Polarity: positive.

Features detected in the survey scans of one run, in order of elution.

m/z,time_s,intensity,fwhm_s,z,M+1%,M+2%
583.307,167,4.3e3,3,3,57,-
911.941,167,4.2e3,2,2,88,-
611.345,167,3.5e3,2,2,55,-
442.927,167,7.0e3,3,3,96,-
663.883,167,4.0e3,3,2,80,-
441.789,167,3.9e3,3,2,55,-
882.564,167,3.9e3,3,-,-,-
562.053,167,2.8e3,2,-,-,-
481.495,168,3.4e3,2,-,-,-
451.215,168,3.0e3,2,-,-,-
481.746,168,4.0e3,2,-,-,-
165.049,168,3.4e3,2,-,-,-
609.294,168,1.3e4,2,1,39,-
305.153,168,7.3e3,2,2,40,-
462.254,168,6.8e3,2,-,-,-
555.363,168,3.7e3,3,1,33,-
443.604,169,4.2e3,2,-,-,-
578.304,169,1.3e4,2,3,108,-
433.982,169,7.3e3,2,2,45,-
434.231,169,6.1e3,2,-,-,-
282.907,169,3.6e3,3,-,-,-
695.038,170,5.0e3,2,3,113,-
429.477,170,2.8e3,2,-,-,-
459.277,170,5.9e3,2,-,-,-
498.943,170,3.4e3,3,3,93,-
497.235,170,3.0e3,1,-,-,-
601.985,171,3.0e3,3,3,115,-
451.991,171,2.8e3,2,-,-,-
645.313,171,3.8e3,2,2,71,-
451.741,171,3.1e3,2,-,-,-
236.999,171,2.9e3,2,-,-,-
86.096,171,2.7e3,3,-,-,-
538.531,172,4.7e3,2,2,45,-
538.277,172,4.2e3,2,2,66,-
594.612,172,6.6e3,2,3,100,-
539.784,172,3.9e3,5,2,67,-
433.942,172,3.7e3,3,2,62,-
554.264,172,3.5e3,2,3,89,-
434.192,172,3.4e3,2,-,-,-
519.301,172,3.0e3,3,-,-,-
519.629,172,3.0e3,3,3,59,-
469.501,172,1.7e4,2,2,52,-
469.750,172,1.5e4,2,-,-,-
625.663,172,8.7e3,3,3,101,-
578.251,172,4.2e3,3,3,93,-
470.251,172,4.0e3,3,-,-,-
847.898,172,3.6e3,3,2,89,-
393.954,173,1.0e4,2,-,-,-
785.393,173,9.5e3,2,2,84,-
474.909,173,6.4e3,3,3,83,-
536.581,173,6.3e3,2,3,87,-
402.687,173,5.6e3,3,2,48,-
416.227,173,3.9e3,4,1,29,-
394.198,173,2.9e3,2,-,-,-
552.782,173,2.7e3,2,-,-,-
804.371,173,2.6e3,3,2,74,-
402.939,173,5.7e3,2,-,-,-
360.186,173,3.5e3,3,3,56,-
637.865,173,5.8e3,3,2,72,-
274.968,173,3.5e3,3,-,-,-
659.841,173,2.6e3,3,2,102,-
239.966,174,9.7e3,41,-,-,-
279.092,174,6.8e3,17,-,-,-
659.849,174,3.2e3,4,2,84,-
407.457,174,3.1e3,3,2,61,-
502.262,174,2.7e3,2,2,75,-
502.512,174,2.6e3,2,-,-,-
681.379,174,5.3e3,3,2,85,-
220.026,174,2.8e3,3,-,-,-
525.286,175,1.2e4,2,-,-,-
407.708,175,2.7e3,3,-,-,-
394.859,175,3.1e3,5,3,41,-
224.075,175,2.9e3,2,-,-,-
272.933,176,8.7e3,9,-,-,-
627.676,176,4.0e3,3,3,99,-
583.799,176,3.4e3,3,-,-,-
236.999,176,3.3e3,5,-,-,-
218.977,176,2.7e3,7,-,-,-
471.259,176,9.4e3,3,-,-,-
471.010,176,7.1e3,3,2,57,-
572.811,176,6.6e3,3,2,59,-
604.316,176,4.6e3,3,-,-,-
591.789,176,2.7e3,3,2,72,-
564.319,176,9.5e3,2,2,57,-
532.618,176,8.4e3,2,3,88,-
604.981,176,2.7e3,2,-,-,-
419.719,177,3.5e3,3,2,52,-
506.757,177,2.7e3,3,2,66,-
599.839,177,9.6e3,2,2,61,-
272.936,177,9.0e3,7,-,-,-
448.210,177,8.9e3,2,3,69,-
126.989,177,3.8e3,66,-,-,-
503.765,178,7.4e3,2,2,60,-
671.811,178,2.9e3,3,2,84,-
274.965,178,3.4e3,9,-,-,-
220.023,178,3.0e3,27,-,-,-
564.359,178,1.2e4,2,1,21,-
569.311,178,4.8e3,2,-,-,-
381.846,179,3.1e3,2,3,81,-
276.126,179,3.9e3,2,-,-,-
611.967,179,7.8e3,3,1,20,-
459.979,179,3.0e3,3,-,-,-
374.228,179,2.9e3,2,-,-,-
459.229,180,1.3e4,3,2,63,-
459.478,180,1.3e4,3,-,-,-
612.315,180,9.8e3,2,-,-,-
612.637,180,4.1e3,3,-,-,-
282.907,180,4.0e3,6,-,-,-
459.482,180,1.4e4,2,-,-,-
436.752,180,6.8e3,3,2,71,-
219.150,180,5.7e3,3,-,-,-
241.130,180,4.6e3,2,-,-,-
183.184,180,2.6e3,3,-,-,-
272.933,180,9.5e3,4,-,-,-
265.723,180,3.8e3,2,-,-,-
553.295,180,3.6e3,2,2,61,-
188.919,181,1.2e4,1,-,-,-
280.097,181,8.6e3,2,-,-,-
88.023,181,8.2e3,3,-,-,-
231.909,181,8.2e3,90,-,-,-
101.950,181,7.4e3,1,-,-,-
216.951,181,3.9e3,69,-,-,-
229.143,181,3.0e3,7,-,-,-
783.356,181,4.2e3,3,-,-,-
507.776,181,4.1e3,3,2,72,-
556.327,181,3.8e3,3,2,65,-
508.028,181,3.8e3,3,-,-,-
783.853,182,1.1e4,3,2,85,-
608.385,182,6.6e3,2,1,27,-
652.026,182,4.7e3,3,3,100,-
535.557,182,4.3e3,2,3,84,-
613.337,182,3.2e3,3,-,-,-
553.950,183,3.5e3,2,3,87,-
536.235,183,4.0e3,3,2,58,-
257.975,183,8.4e3,3,-,-,-
520.266,184,4.1e3,3,3,85,-
274.968,184,3.9e3,2,-,-,-
457.007,184,3.0e3,2,2,53,-
540.543,184,2.8e3,3,-,-,-
540.040,184,8.8e3,3,-,-,-
539.790,184,7.5e3,3,2,74,-
719.378,185,3.4e3,3,3,100,-
236.073,185,2.9e3,29,-,-,-
481.235,185,4.4e3,3,3,88,-
484.247,185,4.4e3,2,2,51,-
218.974,185,2.7e3,5,-,-,-
491.942,185,2.6e3,2,-,-,-
169.046,185,6.9e3,262,-,-,-
627.326,185,2.8e3,2,3,138,-
491.729,185,2.7e3,2,-,-,-
834.975,185,5.5e3,3,2,89,-
427.484,185,4.1e3,2,2,45,-
652.411,185,3.4e3,3,-,-,-
569.640,186,4.5e3,3,3,90,-
427.733,186,3.7e3,2,-,-,-
336.166,186,3.0e3,3,-,-,-
427.479,186,3.5e3,3,2,53,-
326.067,186,3.4e3,2,-,-,-
651.329,187,3.3e3,3,-,-,-
745.318,187,3.0e3,3,-,-,-
497.212,187,8.1e3,2,3,74,-
536.053,187,2.9e3,3,-,-,-
422.551,188,6.4e3,2,3,63,-
506.266,188,3.5e3,3,2,71,-
506.518,188,3.3e3,3,-,-,-
435.198,188,2.9e3,2,3,56,-
614.350,188,2.8e3,3,2,66,-
535.802,188,2.6e3,3,2,81,-
633.322,188,4.9e3,2,2,74,-
655.886,188,3.6e3,2,2,87,-
326.827,188,2.7e3,3,3,53,-
489.732,188,2.6e3,3,2,65,-
913.627,188,2.7e3,2,-,-,-
752.639,189,3.4e3,3,2,59,-
301.075,189,2.7e3,45,-,-,-
273.166,189,1.7e4,4,1,12,-
713.683,189,6.8e3,3,3,123,-
713.424,189,3.6e3,3,-,-,-
217.107,190,6.4e3,3,-,-,-
260.185,190,3.4e3,2,-,-,-
173.079,190,3.4e3,3,-,-,-
904.886,190,3.1e3,2,2,83,-
439.699,190,2.8e3,2,-,-,-
358.712,190,7.8e3,2,2,39,-
716.423,190,3.4e3,1,-,-,-
796.398,190,3.1e3,3,-,-,-
377.687,190,2.7e3,2,-,-,-
204.107,190,3.5e3,2,-,-,-
781.400,191,4.3e3,3,3,111,-
803.711,191,3.9e3,3,-,-,-
241.105,191,2.9e3,3,-,-,-
796.053,191,2.8e3,2,3,136,-
271.916,191,2.8e3,9,-,-,-
521.807,191,5.9e3,2,2,66,-
282.907,191,3.7e3,4,-,-,-
282.903,192,3.9e3,14,-,-,-
188.068,192,3.1e3,4,-,-,-
735.065,193,3.0e3,2,3,123,-
710.504,193,2.9e3,1,-,-,-
913.208,193,2.6e3,3,-,-,-
